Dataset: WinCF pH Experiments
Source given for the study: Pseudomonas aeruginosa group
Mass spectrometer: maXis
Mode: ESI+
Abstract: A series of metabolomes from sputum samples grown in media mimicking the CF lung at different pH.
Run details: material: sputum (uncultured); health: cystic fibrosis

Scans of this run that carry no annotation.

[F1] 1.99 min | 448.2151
- LARGE, > 50 %: 244.1269
- MEDIUM, 15–50 %: 127.0871	155.0792	331.1660	380.1874
- SMALL, ≤ 15 %: 115.0962	129.0639	133.0587	147.0775	157.1022	160.0810	170.0914	186.0871	187.1064	203.0983	208.0687	214.1160	226.1135	242.1164	269.1624	283.2245	312.1551	324.1312	330.7241	349.3056	384.1801	421.1868	432.2196

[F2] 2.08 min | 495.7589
- LARGE, > 50 %: 127.0849	155.0798
- MEDIUM, 15–50 %: 108.9848	252.1278	370.1996
- SMALL, ≤ 15 %: 58.9102	123.0467	127.1022	156.0886	203.0447	214.1192	226.0881	231.0375	239.1105	240.1351	250.7569	321.6705	323.1696	326.1208	370.6881	375.9845	387.1708	394.0852	418.7265	419.7155	439.2532	468.2453	480.2184

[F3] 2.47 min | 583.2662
- LARGE, > 50 %: 244.1281
- MEDIUM, 15–50 %: 127.0859	155.0794	295.1704	341.1830	380.1882	411.2116	533.2468	581.3360
- SMALL, ≤ 15 %: 138.0529	155.1131	180.0534	223.1062	228.1101	230.1510	252.1315	324.1173	351.1922	364.1424	394.1405	437.7381	438.2581	444.6816	449.2188	455.1798	462.6662	465.2491	576.7690

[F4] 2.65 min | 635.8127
- LARGE, > 50 %: 244.1272
- MEDIUM, 15–50 %: 147.0759	155.0783	241.0787	245.1313	355.1631	447.2422	481.2623	597.2961	599.2605	633.3074	634.3040
- SMALL, ≤ 15 %: 96.9310	104.0534	125.0948	186.0776	228.0981	266.1243	267.1049	286.1360	322.1664	328.2206	333.1909	342.1397	349.1850	523.2190	598.8032	627.8256

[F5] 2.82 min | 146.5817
- LARGE, > 50 %: 87.9254	88.0279	92.0546	97.9907	103.0583	107.0492	117.0602	118.0624	119.0081	121.9666	128.0467	131.9629	138.0413	141.0421	143.0618	144.0715

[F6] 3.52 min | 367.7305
- LARGE, > 50 %: 157.1329	235.1176
- MEDIUM, 15–50 %: 110.0709	120.0817	166.0607	209.1011	236.1232	306.1554
- SMALL, ≤ 15 %: 118.0859	121.0815	129.1017	132.0993	158.1364	162.1006	177.1004	181.1090	185.1226	207.1204	211.1391	215.1392	223.1506	237.0935	270.1866	284.1219	304.1760	307.1562	326.1994	340.8352

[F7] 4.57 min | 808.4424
- LARGE, > 50 %: 229.1533
- MEDIUM, 15–50 %: 229.1981
- SMALL, ≤ 15 %: 114.1535	146.9763	154.1589	166.0868	203.0503	222.0800	230.1567	266.1646	268.1725	308.2029	326.7636	348.1552	399.2674	415.2441	428.2536	436.7528	438.2538	459.2475	568.1906	606.5521	627.5315	644.2681	644.3286	644.8307	682.8255	717.3939

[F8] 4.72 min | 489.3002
- LARGE, > 50 %: 489.3007
- MEDIUM, 15–50 %: 130.0630	159.0886	173.0937	201.1223	202.0658	205.1004	266.0446	340.6997	413.2703	434.2431	470.2913	487.2482
- SMALL, ≤ 15 %: 98.9768	132.1066	141.0631	155.0784	156.0825	160.0877	170.0567	171.0651	187.0737	244.1696	299.2206	335.1383	359.2127	370.6650	414.2725

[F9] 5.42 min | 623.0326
- LARGE, > 50 %: 104.1141	110.0664	136.0724	159.0918	176.1274	177.1762	217.0981	269.1662	274.1855	275.2068	301.1458	310.2775	311.1271	314.0863	328.1231	340.2889	349.2353	352.1499	363.2968	364.2863	468.5678	475.2093	495.1559	500.2735	532.2463	540.0032	558.0191	623.0327

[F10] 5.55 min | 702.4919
- LARGE, > 50 %: 288.2875
- MEDIUM, 15–50 %: 184.0722	289.2917
- SMALL, ≤ 15 %: 185.0751	186.0775	268.2594	286.2712	290.2905	337.2733	437.1922

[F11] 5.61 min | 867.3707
- LARGE, > 50 %: 453.1662
- MEDIUM, 15–50 %: 454.1693
- SMALL, ≤ 15 %: 313.2684	437.1932	452.2717	455.1649	456.1676

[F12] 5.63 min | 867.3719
- LARGE, > 50 %: 453.1682
- MEDIUM, 15–50 %: 454.1691
- SMALL, ≤ 15 %: 104.1071	184.0792	191.1618	211.1483	235.1253	243.1354	256.1238	274.7554	302.1299	311.1321	311.1799	311.2527	346.9288	361.0613	374.8407	377.2151	437.1901	451.2025	455.1626	456.1629	474.2174	497.2196	556.7964	584.2275	640.9980	725.5899

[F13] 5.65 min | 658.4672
- LARGE, > 50 %: 244.2623
- MEDIUM, 15–50 %: 245.2652
- SMALL, ≤ 15 %: 84.0804	104.1102	120.0825	129.0992	135.0750	153.0848	156.0764	215.1997	227.9211	236.2391	244.8307	245.3037	245.9049	262.1812	267.1190	273.1729	289.1769	311.1283	343.1589	358.2792	376.2197	387.2100	431.1588	490.2907	492.3736	583.2623

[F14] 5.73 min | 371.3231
- LARGE, > 50 %: 268.2619
- MEDIUM, 15–50 %: 269.2649
- SMALL, ≤ 15 %: 95.0884	104.0736	121.0943	131.1192	163.1082	166.8408	170.0630	174.1282	188.0948	188.8917	195.0968	197.0982	207.1237	211.2038	212.0213	216.8590	228.0590	230.1138	240.1042	268.1464	270.2729	271.0217	299.9603	307.2649	331.2270	341.0998

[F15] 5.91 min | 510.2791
- LARGE, > 50 %: 184.0736
- MEDIUM, 15–50 %: 104.1080	121.1141	163.1515	253.0916	305.1711	325.2759	337.2689	339.2816	508.3355
- SMALL, ≤ 15 %: 109.1002	110.0915	124.9992	151.1090	175.1291	188.1467	250.1089	252.2638	309.1705	314.2733	325.3208	339.2302	409.1746	461.1965	461.2563	468.2025	473.2094	481.3343

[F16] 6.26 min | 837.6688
- LARGE, > 50 %: 184.0719	522.3559
- MEDIUM, 15–50 %: 104.1087	316.3226	339.2814	459.2474	496.3391	518.3232	523.3603	524.3584	544.3342	546.2767
- SMALL, ≤ 15 %: 167.0335	171.8408	178.1646	409.1544	409.7456	412.7205	455.3285	460.2461	461.2391	506.3832	519.3250	524.3030	524.4381	534.2983	545.3368	835.4966

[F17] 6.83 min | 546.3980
- LARGE, > 50 %: 104.1072	184.0717	487.2781
- MEDIUM, 15–50 %: 121.0636	146.9818	155.0215	165.0875	291.2320	488.2851
- SMALL, ≤ 15 %: 105.1084	125.0003	127.1507	132.1067	136.0656	140.1369	175.0450	177.1139	210.1242	211.1396	231.1494	244.1199	247.2003	293.1998	310.3145	341.3005	342.3641	473.2916	487.3714

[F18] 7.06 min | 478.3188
- LARGE, > 50 %: 478.3225
- SMALL, ≤ 15 %: 95.0864	119.0859	121.0986	123.1149	133.0884	135.0032	141.0890	185.1349	198.1263	209.1079	237.1807	240.2303	241.0814	250.1243	261.1583	265.2598	266.2908	284.2758	307.1043	308.3411	337.2755	340.2904	365.3073	375.0672	439.3692	465.0715	468.2663

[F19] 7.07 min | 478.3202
- LARGE, > 50 %: 478.3184
- SMALL, ≤ 15 %: 104.1080	107.0449	111.0801	137.1480	140.0661	156.0327	180.0398	183.1066	184.0762	193.0117	203.1379	210.0933	248.7775	253.2178	308.3230	322.1052	323.7198	329.2004	343.2100	351.3370	363.2018	396.2224	405.2191	427.3241	434.2469	435.9095	465.4489

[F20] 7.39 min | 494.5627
- LARGE, > 50 %: 494.5610
- MEDIUM, 15–50 %: 184.0741
- SMALL, ≤ 15 %: 95.0845	127.1013	140.0615	155.1006	167.0899	169.1673	175.0711	185.0836	210.9604	226.1537	241.1525	242.2805	270.3127	272.2437	322.3445	337.2120	337.3252	339.2191	341.0153	341.2466	383.3198	425.2272	441.8188	451.2528	459.2133	492.5099

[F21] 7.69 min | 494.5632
- LARGE, > 50 %: 494.5652
- MEDIUM, 15–50 %: 322.3447
- SMALL, ≤ 15 %: 113.1298	123.0817	124.0406	130.0604	133.0860	140.0636	155.0101	155.1176	164.9306	184.0738	205.0801	226.1264	239.1406	242.2800	243.1006	245.2189	249.1911	257.2122	263.2340	270.2723	312.3127	323.3492	324.3579	340.3606	492.3458	492.3899

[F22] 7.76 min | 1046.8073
- LARGE, > 50 %: 742.5699
- MEDIUM, 15–50 %: 740.5485	741.5605	743.5707	760.5793	761.5936
- SMALL, ≤ 15 %: 184.0671	245.0576	337.2815	350.2055	355.1667	366.1414	367.1411	512.1934	516.3409	568.3564	576.7131	630.6224	669.4952	684.5121	691.3286	714.5163	735.7553	738.5455	740.5908	742.6485	760.6514	811.6522

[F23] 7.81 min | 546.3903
- LARGE, > 50 %: 119.0857
- MEDIUM, 15–50 %: 133.0679	219.1763	259.1674	262.2518	263.1279	270.2787	270.3173	291.2321	374.3808	375.3785	392.3891	393.3903	501.3232
- SMALL, ≤ 15 %: 90.8644	104.1054	109.0304	135.0792	142.0284	149.9894	175.1445	198.0509	211.0903	271.2787	337.9535	343.3443	350.1608	385.2876

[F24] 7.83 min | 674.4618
- LARGE, > 50 %: 184.0724	267.1205	323.1826	433.1837
- MEDIUM, 15–50 %: 268.1227	324.1881	415.1733	434.1891	471.2357	489.2484	527.2955
- SMALL, ≤ 15 %: 173.8423	205.1145	267.1698	285.1412	311.2586	312.2534	319.2256	360.7927	364.2462	379.2508	416.1749	417.1619	435.1856	490.2575	528.3020	529.2951	545.3116

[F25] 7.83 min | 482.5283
- LARGE, > 50 %: 480.5092	480.5400	482.5267
- MEDIUM, 15–50 %: 178.0636	206.1949	254.2808	282.3190	339.2810	361.0381	381.8072	398.1755	464.5118	477.5470
- SMALL, ≤ 15 %: 140.0695	184.0708	200.0757	212.1659	225.0460	256.2648	298.3079	305.7265	310.3315	337.2885	340.2968	397.1567	440.0862	465.5190	473.8056

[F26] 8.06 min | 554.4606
- LARGE, > 50 %: 133.0859
- MEDIUM, 15–50 %: 177.1100	286.3180
- SMALL, ≤ 15 %: 84.9134	112.1175	116.0728	119.1011	125.1369	126.1395	129.1035	134.0879	175.1027	197.1456	211.2434	264.2643	270.2826	273.3007	283.1677	284.3329	295.1974	301.1457	305.2472	327.2156	337.3617	410.3773	429.0148	437.4092	552.3442

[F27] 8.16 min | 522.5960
- LARGE, > 50 %: 522.5985
- SMALL, ≤ 15 %: 104.1019	135.0032	155.0115	184.0715	185.0728	191.1879	199.1350	204.0854	221.1153	243.1662	245.2256	269.1172	284.2942	294.3141	339.2892	361.2914	366.3149	371.2276	403.1691	413.3544	416.7318	433.3446	480.5208	480.5535	506.5752	512.1336	520.5710

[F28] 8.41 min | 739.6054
- LARGE, > 50 %: 184.0724	381.2965
- SMALL, ≤ 15 %: 76.9252	97.0953	133.1022	146.9795	157.0823	163.1454	164.0055	185.0738	186.0765	242.0608	269.1693	331.2667	361.2702	363.2811	378.2751	381.3427	381.4189	382.2942	383.3104	384.1880	537.5099	602.5264	681.4816	683.4954	735.5647	736.6556

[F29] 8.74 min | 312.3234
- LARGE, > 50 %: 312.3250
- MEDIUM, 15–50 %: 109.1000
- SMALL, ≤ 15 %: 110.1100	111.0799	119.0445	121.1159	124.0893	130.1239	135.1185	151.1452	175.1102	181.1909	189.1154	201.0945	212.1048	213.1076	216.1069	225.1142	233.1506	240.2630	243.2773	270.2786	271.1651	273.1359	307.1144	310.3049

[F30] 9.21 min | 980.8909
- LARGE, > 50 %: 494.5626
- MEDIUM, 15–50 %: 495.5685	496.5669
- SMALL, ≤ 15 %: 124.0939	184.0753	187.1471	189.0363	191.8232	195.1466	201.1596	360.7699	380.2744	404.7829	469.4197	481.3117	482.5335	491.5042	491.7379	492.5183	494.6602	499.4048	502.5015	502.5097	502.5698	503.4900	522.5999	760.5574	944.7484
